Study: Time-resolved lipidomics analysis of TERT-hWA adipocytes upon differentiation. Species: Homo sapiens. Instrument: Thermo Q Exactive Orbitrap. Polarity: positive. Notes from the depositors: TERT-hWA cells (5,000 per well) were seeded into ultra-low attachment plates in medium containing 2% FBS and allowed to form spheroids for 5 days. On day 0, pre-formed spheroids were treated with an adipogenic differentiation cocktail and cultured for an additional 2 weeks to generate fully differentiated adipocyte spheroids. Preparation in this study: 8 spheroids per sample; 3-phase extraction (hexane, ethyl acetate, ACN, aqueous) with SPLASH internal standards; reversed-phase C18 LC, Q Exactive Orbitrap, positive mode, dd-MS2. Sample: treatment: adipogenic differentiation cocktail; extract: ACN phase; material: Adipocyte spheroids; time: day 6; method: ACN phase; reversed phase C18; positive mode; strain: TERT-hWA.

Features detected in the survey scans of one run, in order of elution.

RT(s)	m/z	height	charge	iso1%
56	257.173	1.2e5	-	-
56	352.104	1.0e5	-	-
56	263.162	8.8e4	-	-
56	351.215	8.3e4	-	-
56	295.188	7.7e4	-	-
56	335.183	7.7e4	-	-
56	297.131	6.0e4	-	-
56	355.282	5.1e4	-	-
56	320.189	4.6e4	-	-
56	365.194	4.6e4	-	-
56	330.228	4.5e4	-	-
59	275.162	9.9e4	-	-
59	270.206	8.8e4	-	-
59	307.188	8.5e4	-	-
59	319.188	7.2e4	-	-
59	349.199	4.2e4	-	-
62	253.180	1.2e5	-	-
62	258.207	9.4e4	-	-
62	309.204	8.9e4	-	-
62	272.222	8.5e4	-	-
62	298.238	8.0e4	-	-
62	281.211	7.9e4	-	-
62	321.204	7.7e4	-	-
62	402.322	5.6e4	-	-
62	345.204	5.5e4	-	-
62	289.178	5.4e4	-	-
62	332.243	4.3e4	-	-
62	343.188	4.0e4	-	-
65	301.165	1.5e5	-	-
65	393.286	9.1e4	-	-
65	286.238	8.9e4	-	-
65	377.209	8.5e4	-	-
65	255.196	7.6e4	-	-
65	302.233	6.4e4	-	-
65	284.222	5.6e4	-	-
65	319.226	5.0e4	-	-
65	344.280	4.4e4	-	-
65	326.233	4.4e4	-	-
65	297.205	4.3e4	-	-
65	386.254	4.3e4	-	-
